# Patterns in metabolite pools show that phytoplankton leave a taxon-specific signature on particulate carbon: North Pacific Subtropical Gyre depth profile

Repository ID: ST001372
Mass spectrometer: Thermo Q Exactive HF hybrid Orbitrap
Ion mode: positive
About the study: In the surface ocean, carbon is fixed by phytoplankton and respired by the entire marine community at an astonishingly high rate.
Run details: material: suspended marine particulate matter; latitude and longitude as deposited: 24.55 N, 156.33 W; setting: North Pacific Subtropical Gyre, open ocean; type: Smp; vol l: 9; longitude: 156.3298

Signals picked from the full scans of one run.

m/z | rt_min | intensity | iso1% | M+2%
198.062 | 1.21 | 1.7e5 | - | -
181.060 | 1.21 | 8.5e4 | - | -
214.058 | 1.21 | 6.7e4 | - | -
239.103 | 1.21 | 5.5e4 | - | -
184.108 | 1.21 | 4.8e4 | - | -
140.021 | 1.21 | 4.8e4 | - | -
213.078 | 1.21 | 4.4e4 | - | -
267.918 | 1.21 | 4.2e4 | - | -
322.188 | 1.21 | 9.9e4 | - | -
181.097 | 1.21 | 7.0e4 | - | -
203.139 | 1.21 | 6.6e4 | - | -
165.051 | 1.21 | 4.7e4 | - | -
233.968 | 1.21 | 4.1e4 | - | -
111.045 | 1.22 | 3.0e5 | - | -
123.056 | 1.22 | 2.5e5 | - | -
126.055 | 1.22 | 8.4e4 | - | -
171.025 | 1.22 | 6.2e4 | - | -
101.035 | 1.22 | 4.9e4 | - | -
137.046 | 1.22 | 4.8e5 | - | -
157.084 | 1.22 | 4.6e5 | - | -
275.075 | 1.22 | 1.1e5 | - | -
209.154 | 1.22 | 4.3e4 | - | -
99.075 | 1.22 | 4.0e4 | - | -
223.058 | 1.23 | 5.3e4 | - | -
130.024 | 1.23 | 4.6e4 | - | -
185.140 | 1.23 | 4.8e4 | - | -
120.066 | 1.24 | 5.7e4 | - | -
180.990 | 1.24 | 4.9e4 | - | -
303.105 | 1.24 | 4.6e4 | - | -
201.074 | 1.24 | 1.9e5 | - | -
162.002 | 1.24 | 4.5e4 | - | -
340.794 | 1.24 | 4.1e4 | - | -
180.575 | 1.25 | 1.3e5 | - | -
101.108 | 1.25 | 4.6e4 | - | -
359.229 | 1.25 | 4.4e4 | - | -
253.118 | 1.25 | 5.4e4 | - | -
296.606 | 1.26 | 2.7e5 | - | -
167.549 | 1.26 | 5.1e4 | - | -
140.021 | 1.26 | 4.8e4 | - | -
113.024 | 1.27 | 3.7e5 | - | -
129.055 | 1.27 | 2.1e5 | - | -
109.029 | 1.27 | 2.0e5 | - | -
223.118 | 1.27 | 1.2e5 | - | -
162.008 | 1.27 | 8.0e4 | - | -
200.038 | 1.27 | 7.7e4 | - | -
126.055 | 1.27 | 6.5e4 | - | -
97.029 | 1.27 | 6.1e4 | - | -
153.128 | 1.27 | 4.9e4 | - | -
109.065 | 1.27 | 4.2e4 | - | -
136.076 | 1.27 | 3.9e4 | - | -
268.176 | 1.27 | 9.1e4 | - | -
169.086 | 1.27 | 5.3e4 | - | -
184.986 | 1.27 | 4.7e4 | - | -
169.564 | 1.27 | 4.4e4 | - | -
186.061 | 1.27 | 4.4e4 | - | -
175.097 | 1.28 | 4.5e5 | - | -
123.056 | 1.28 | 3.6e5 | - | -
171.084 | 1.28 | 1.7e5 | - | -
135.102 | 1.28 | 1.4e5 | - | -
133.086 | 1.28 | 1.4e5 | - | -
145.050 | 1.28 | 1.2e5 | - | -
157.046 | 1.28 | 6.2e4 | - | -
117.074 | 1.28 | 5.4e4 | - | -
113.097 | 1.28 | 5.3e4 | - | -
91.028 | 1.28 | 5.3e4 | - | -
183.989 | 1.28 | 5.2e4 | - | -
205.107 | 1.28 | 5.0e4 | - | -
129.053 | 1.28 | 4.8e4 | - | -
160.097 | 1.28 | 4.2e4 | - | -
161.096 | 1.28 | 7.7e4 | - | -
283.263 | 1.28 | 5.6e4 | - | -
189.959 | 1.28 | 5.2e4 | - | -
163.019 | 1.28 | 5.0e4 | - | -
213.185 | 1.28 | 4.9e4 | - | -
146.962 | 1.28 | 4.9e4 | - | -
241.216 | 1.28 | 4.1e4 | - | -
131.930 | 1.28 | 3.9e4 | - | -
171.102 | 1.29 | 5.7e4 | - | -
199.119 | 1.29 | 4.2e4 | - | -
161.117 | 1.29 | 6.0e4 | - | -
90.977 | 1.29 | 4.9e4 | - | -
275.110 | 1.30 | 2.7e5 | - | -
174.149 | 1.30 | 2.0e5 | - | -
193.013 | 1.30 | 1.9e5 | - | -
284.207 | 1.31 | 6.3e5 | 10 | -
183.099 | 1.31 | 1.8e5 | - | -
256.176 | 1.31 | 1.5e5 | - | -
315.047 | 1.31 | 1.4e5 | - | -
320.026 | 1.31 | 7.5e4 | - | -
153.114 | 1.31 | 4.0e4 | - | -
305.121 | 1.31 | 2.2e5 | - | -
277.105 | 1.31 | 1.0e5 | - | -
287.110 | 1.31 | 8.1e4 | - | -
199.094 | 1.31 | 5.2e4 | - | -
229.155 | 1.31 | 4.2e4 | - | -
268.104 | 1.32 | 2.9e5 | - | -
290.086 | 1.33 | 1.4e5 | - | -
159.936 | 1.33 | 4.8e4 | - | -
231.875 | 1.33 | 4.0e4 | - | -
201.110 | 1.33 | 1.4e5 | - | -
311.124 | 1.33 | 8.2e4 | - | -
231.120 | 1.33 | 6.8e4 | - | -
246.055 | 1.33 | 5.5e4 | - | -
150.027 | 1.33 | 5.4e4 | - | -
173.092 | 1.33 | 4.8e4 | - | -
141.085 | 1.33 | 4.1e4 | - | -
154.014 | 1.34 | 6.6e4 | - | -
267.918 | 1.34 | 4.6e4 | - | -
120.081 | 1.34 | 4.1e4 | - | -
113.024 | 1.34 | 5.9e5 | - | -
109.029 | 1.34 | 4.2e5 | - | -
105.004 | 1.34 | 3.7e5 | - | -
99.045 | 1.34 | 3.3e5 | - | -
171.085 | 1.34 | 3.0e5 | - | -
143.107 | 1.34 | 2.9e5 | - | -
156.014 | 1.34 | 2.7e5 | - | -
120.981 | 1.34 | 2.6e5 | - | -
115.039 | 1.34 | 2.5e5 | - | -
197.041 | 1.34 | 2.5e5 | - | -
124.040 | 1.34 | 2.4e5 | - | -
159.011 | 1.34 | 2.0e5 | - | -
141.047 | 1.34 | 2.0e5 | - | -
124.034 | 1.34 | 1.9e5 | - | -
126.055 | 1.34 | 1.7e5 | - | -
125.096 | 1.34 | 1.7e5 | - | -
145.050 | 1.34 | 1.5e5 | - | -
279.160 | 1.34 | 8.3e4 | - | -
97.029 | 1.34 | 8.3e4 | - | -
201.147 | 1.34 | 8.2e4 | - | -
138.055 | 1.34 | 7.5e4 | - | -
97.040 | 1.34 | 7.5e4 | - | -
163.076 | 1.34 | 7.4e4 | - | -
112.040 | 1.34 | 7.2e4 | - | -
107.086 | 1.34 | 7.1e4 | - | -
183.102 | 1.34 | 6.0e4 | - | -
149.060 | 1.34 | 5.3e4 | - | -
302.814 | 1.34 | 5.3e4 | - | -
180.575 | 1.35 | 2.0e5 | - | -
232.155 | 1.35 | 9.1e4 | - | -
140.021 | 1.35 | 4.7e4 | - | -
321.152 | 1.35 | 6.4e4 | - | -
176.103 | 1.35 | 4.3e4 | - | -
174.064 | 1.36 | 8.6e4 | - | -
204.160 | 1.36 | 7.3e4 | - | -
169.564 | 1.36 | 5.3e4 | - | -
208.057 | 1.36 | 5.0e4 | - | -
323.039 | 1.36 | 4.0e4 | - | -
185.031 | 1.36 | 3.9e4 | - | -
311.073 | 1.36 | 8.7e4 | - | -
265.080 | 1.36 | 5.3e4 | - | -
125.071 | 1.37 | 4.8e5 | - | -
175.097 | 1.37 | 4.3e5 | - | -
143.082 | 1.37 | 4.0e5 | - | -
111.045 | 1.37 | 3.7e5 | - | -
115.076 | 1.37 | 1.7e5 | - | -
109.029 | 1.37 | 1.7e5 | - | -
155.107 | 1.37 | 1.3e5 | - | -
147.053 | 1.38 | 1.4e5 | - | -
178.073 | 1.38 | 1.1e5 | - | -
173.129 | 1.38 | 4.9e4 | - | -
135.081 | 1.38 | 4.8e4 | - | -
214.943 | 1.38 | 4.2e4 | - | -
288.142 | 1.38 | 4.1e5 | 12 | -
266.160 | 1.38 | 1.8e5 | - | -
289.126 | 1.38 | 1.7e5 | - | -
279.084 | 1.38 | 8.2e4 | - | -
237.124 | 1.38 | 6.3e4 | - | -
231.875 | 1.38 | 4.5e4 | - | -
199.094 | 1.38 | 4.4e4 | - | -
208.134 | 1.39 | 6.7e4 | - | -
126.006 | 1.39 | 5.9e4 | - | -
90.977 | 1.39 | 4.7e4 | - | -
186.028 | 1.39 | 4.8e4 | - | -
263.050 | 1.39 | 4.7e4 | - | -
167.068 | 1.39 | 4.1e4 | - | -
150.052 | 1.40 | 4.7e4 | - | -
153.128 | 1.40 | 4.7e4 | - | -
157.109 | 1.41 | 4.0e4 | - | -
162.002 | 1.41 | 4.7e4 | - | -
272.962 | 1.41 | 4.7e4 | - | -
102.533 | 1.42 | 7.0e4 | - | -
155.994 | 1.42 | 6.5e4 | - | -
283.263 | 1.42 | 5.7e4 | - | -
140.021 | 1.42 | 4.9e4 | - | -
280.994 | 1.42 | 4.1e4 | - | -
171.993 | 1.43 | 2.0e5 | - | -
528.355 | 1.43 | 4.1e4 | - | -
171.063 | 1.44 | 4.4e4 | - | -
123.056 | 1.45 | 5.5e5 | - | -
113.024 | 1.45 | 5.0e5 | - | -
175.097 | 1.45 | 4.7e5 | - | -
231.116 | 1.45 | 4.4e5 | - | -
99.045 | 1.45 | 4.0e5 | - | -
129.055 | 1.45 | 3.5e5 | - | -
109.029 | 1.45 | 3.1e5 | - | -
115.039 | 1.45 | 2.9e5 | - | -
161.117 | 1.45 | 2.6e5 | - | -
145.050 | 1.45 | 1.9e5 | - | -
133.086 | 1.45 | 1.7e5 | - | -
117.103 | 1.45 | 1.4e5 | - | -
131.071 | 1.45 | 1.3e5 | - | -
143.070 | 1.45 | 1.3e5 | - | -
157.086 | 1.45 | 1.3e5 | - | -
97.029 | 1.45 | 8.3e4 | - | -
170.081 | 1.45 | 7.7e4 | - | -
138.055 | 1.45 | 6.1e4 | - | -
142.086 | 1.45 | 5.7e4 | - | -
208.891 | 1.45 | 5.5e4 | - | -
144.066 | 1.45 | 5.2e4 | - | -
200.038 | 1.45 | 5.1e4 | - | -
162.008 | 1.45 | 4.9e4 | - | -
227.201 | 1.45 | 4.4e4 | - | -
208.191 | 1.45 | 4.4e4 | - | -
213.160 | 1.45 | 4.4e4 | - | -
183.099 | 1.45 | 1.2e5 | - | -
180.575 | 1.46 | 1.6e5 | - | -
142.054 | 1.46 | 9.7e4 | - | -
110.522 | 1.46 | 9.6e4 | - | -
150.027 | 1.46 | 4.8e4 | - | -
230.060 | 1.46 | 5.9e4 | - | -
364.118 | 1.46 | 5.0e4 | - | -
246.037 | 1.47 | 1.2e5 | - | -
213.185 | 1.47 | 4.4e4 | - | -
125.108 | 1.48 | 4.2e4 | - | -
238.068 | 1.48 | 3.9e4 | - | -
248.132 | 1.48 | 5.5e4 | - | -
350.744 | 1.48 | 4.1e4 | - | -
97.029 | 1.48 | 4.0e4 | - | -
253.119 | 1.49 | 1.3e5 | - | -
247.022 | 1.49 | 6.1e4 | - | -
129.055 | 1.49 | 6.1e4 | - | -
393.291 | 1.49 | 5.0e4 | - | -
123.049 | 1.50 | 7.2e4 | - | -
207.029 | 1.50 | 5.9e4 | - | -
231.120 | 1.50 | 1.4e5 | - | -
229.155 | 1.50 | 7.1e4 | - | -
286.128 | 1.50 | 5.2e4 | - | -
112.967 | 1.51 | 4.5e4 | - | -
180.136 | 1.51 | 5.9e4 | - | -
181.128 | 1.52 | 7.6e4 | - | -
115.123 | 1.52 | 4.3e4 | - | -
201.110 | 1.52 | 4.3e5 | - | -
157.046 | 1.52 | 4.7e4 | - | -
179.128 | 1.52 | 4.2e4 | - | -
223.108 | 1.53 | 1.2e5 | - | -
283.087 | 1.53 | 5.8e4 | - | -
224.186 | 1.53 | 4.7e4 | - | -
156.014 | 1.53 | 4.3e4 | - | -
196.083 | 1.54 | 2.7e5 | - | -
194.068 | 1.55 | 1.2e5 | - | -
110.522 | 1.55 | 1.0e5 | - | -
229.105 | 1.56 | 2.2e5 | - | -
231.171 | 1.56 | 1.5e5 | - | -
303.105 | 1.56 | 1.4e5 | - | -
185.079 | 1.56 | 5.1e4 | - | -
212.078 | 1.56 | 3.9e4 | - | -
129.054 | 1.57 | 5.6e4 | - | -
183.989 | 1.57 | 5.0e4 | - | -
294.179 | 1.57 | 4.8e4 | - | -
399.348 | 1.57 | 4.0e4 | - | -
151.076 | 1.57 | 4.7e4 | - | -
148.087 | 1.57 | 4.5e4 | - | -
142.086 | 1.57 | 3.9e4 | - | -
171.099 | 1.58 | 2.2e5 | - | -
117.055 | 1.58 | 1.5e5 | - | -
245.100 | 1.58 | 6.2e4 | - | -
155.994 | 1.59 | 7.0e4 | - | -
227.201 | 1.59 | 3.9e4 | - | -
305.121 | 1.60 | 6.7e4 | - | -
113.097 | 1.60 | 4.7e4 | - | -
138.996 | 1.60 | 4.1e4 | - | -
305.100 | 1.61 | 3.6e5 | 17 | -
123.056 | 1.61 | 2.0e5 | - | -
310.186 | 1.61 | 1.5e5 | - | -
300.166 | 1.61 | 1.4e5 | - | -
351.213 | 1.61 | 5.6e4 | - | -
189.959 | 1.61 | 5.5e4 | - | -
261.990 | 1.61 | 4.9e4 | - | -
157.046 | 1.61 | 4.1e4 | - | -
287.110 | 1.61 | 3.9e4 | - | -
145.061 | 1.61 | 2.7e5 | - | -
344.192 | 1.61 | 7.4e4 | - | -
328.197 | 1.61 | 6.0e4 | - | -
311.108 | 1.61 | 5.9e4 | - | -
201.073 | 1.61 | 5.3e4 | - | -
259.992 | 1.61 | 4.9e4 | - | -
110.522 | 1.62 | 1.2e5 | - | -
153.049 | 1.62 | 1.1e5 | - | -
347.132 | 1.62 | 9.6e4 | - | -
321.116 | 1.62 | 8.2e4 | - | -
161.081 | 1.62 | 6.7e4 | - | -
174.092 | 1.62 | 5.6e4 | - | -
356.192 | 1.62 | 4.9e4 | - | -
136.075 | 1.62 | 4.7e4 | - | -
198.011 | 1.62 | 4.5e4 | - | -
283.175 | 1.63 | 4.8e5 | 13 | -
300.202 | 1.63 | 3.4e5 | 16 | -
328.233 | 1.63 | 3.4e5 | 19 | -
237.124 | 1.63 | 1.2e5 | - | -
118.069 | 1.63 | 8.6e4 | - | -
238.130 | 1.63 | 5.0e4 | - | -
321.131 | 1.63 | 4.6e4 | - | -
294.145 | 1.64 | 5.6e4 | - | -
319.137 | 1.65 | 1.5e5 | - | -
113.024 | 1.65 | 6.3e5 | - | -
99.045 | 1.65 | 5.3e5 | - | -
115.039 | 1.65 | 4.7e5 | - | -
141.055 | 1.65 | 3.6e5 | - | -
392.288 | 1.65 | 2.9e5 | 19 | -
110.061 | 1.65 | 2.8e5 | - | -
141.047 | 1.65 | 2.8e5 | - | -
145.050 | 1.65 | 2.7e5 | - | -
124.040 | 1.65 | 2.6e5 | - | -
256.821 | 1.65 | 2.6e5 | - | -
126.055 | 1.65 | 2.4e5 | - | -
199.181 | 1.65 | 2.2e5 | - | -
96.045 | 1.65 | 2.2e5 | - | -
254.824 | 1.65 | 2.0e5 | - | -
198.862 | 1.65 | 2.0e5 | - | -
97.029 | 1.65 | 1.4e5 | - | -
167.107 | 1.65 | 1.3e5 | - | -
200.038 | 1.65 | 1.2e5 | - | -
112.040 | 1.65 | 1.2e5 | - | -
133.086 | 1.65 | 9.7e4 | - | -
120.981 | 1.65 | 8.8e4 | - | -
155.070 | 1.65 | 8.2e4 | - | -
138.055 | 1.65 | 8.0e4 | - | -
125.083 | 1.65 | 7.9e4 | - | -
267.135 | 1.65 | 7.2e4 | - | -
142.087 | 1.65 | 6.4e4 | - | -
151.076 | 1.65 | 6.0e4 | - | -
139.087 | 1.65 | 5.6e4 | - | -
213.160 | 1.65 | 5.1e4 | - | -
185.117 | 1.65 | 4.8e4 | - | -
135.081 | 1.65 | 4.8e4 | - | -
241.216 | 1.65 | 4.0e4 | - | -
216.097 | 1.66 | 2.0e5 | - | -
349.147 | 1.66 | 8.6e4 | - | -
264.047 | 1.66 | 4.5e4 | - | -
239.034 | 1.66 | 3.9e4 | - | -
302.197 | 1.67 | 9.4e4 | - | -
259.116 | 1.67 | 2.9e5 | - | -
123.055 | 1.67 | 1.8e5 | - | -
214.115 | 1.67 | 8.9e4 | - | -
219.123 | 1.67 | 6.8e4 | - | -
282.191 | 1.67 | 5.7e4 | - | -
228.105 | 1.67 | 5.5e4 | - | -
303.142 | 1.68 | 1.3e5 | - | -
136.062 | 1.69 | 4.5e5 | - | -
217.089 | 1.69 | 2.2e5 | - | -
295.129 | 1.69 | 1.6e5 | - | -
99.075 | 1.69 | 6.0e4 | - | -
160.023 | 1.70 | 8.2e4 | - | -
110.522 | 1.70 | 1.3e5 | - | -
213.110 | 1.71 | 9.7e4 | - | -
281.150 | 1.71 | 7.2e4 | - | -
214.064 | 1.72 | 7.6e4 | - | -
231.117 | 1.73 | 4.0e5 | - | -
123.056 | 1.73 | 4.0e5 | - | -
151.097 | 1.73 | 3.8e5 | - | -
113.024 | 1.73 | 3.7e5 | - | -
129.055 | 1.73 | 1.7e5 | - | -
115.039 | 1.73 | 1.7e5 | - | -
175.097 | 1.73 | 1.2e5 | - | -
131.071 | 1.73 | 7.9e4 | - | -
171.102 | 1.73 | 7.7e4 | - | -
206.141 | 1.73 | 4.8e4 | - | -
154.061 | 1.73 | 4.4e4 | - | -
173.081 | 1.73 | 4.2e4 | - | -
165.091 | 1.73 | 4.2e4 | - | -
135.117 | 1.73 | 4.0e4 | - | -
245.136 | 1.74 | 4.9e4 | - | -
94.546 | 1.75 | 2.9e5 | - | -
142.052 | 1.75 | 1.2e5 | - | -
134.064 | 1.75 | 7.0e4 | - | -
127.050 | 1.76 | 2.2e5 | - | -
152.057 | 1.77 | 5.1e4 | - | -
218.139 | 1.77 | 4.1e4 | - | -
238.202 | 1.78 | 5.9e4 | - | -
215.126 | 1.79 | 4.7e5 | - | -
116.053 | 1.79 | 4.8e4 | - | -
114.074 | 1.79 | 5.8e5 | - | -
207.029 | 1.79 | 4.3e4 | - | -
127.050 | 1.81 | 1.7e5 | - | -
122.060 | 1.81 | 4.2e4 | - | -
144.982 | 1.81 | 4.1e4 | - | -
193.144 | 1.81 | 1.7e5 | - | -
145.050 | 1.81 | 1.2e5 | - | -
142.052 | 1.81 | 1.0e5 | - | -
157.086 | 1.81 | 8.0e4 | - | -
128.043 | 1.81 | 6.4e4 | - | -
183.989 | 1.81 | 6.0e4 | - | -
113.097 | 1.81 | 5.2e4 | - | -
173.117 | 1.81 | 5.0e4 | - | -
227.201 | 1.81 | 4.3e4 | - | -
240.181 | 1.81 | 4.2e4 | - | -
144.138 | 1.82 | 5.7e4 | - | -
180.575 | 1.83 | 9.0e4 | - | -
271.057 | 1.83 | 5.3e4 | - | -
109.065 | 1.83 | 5.0e4 | - | -
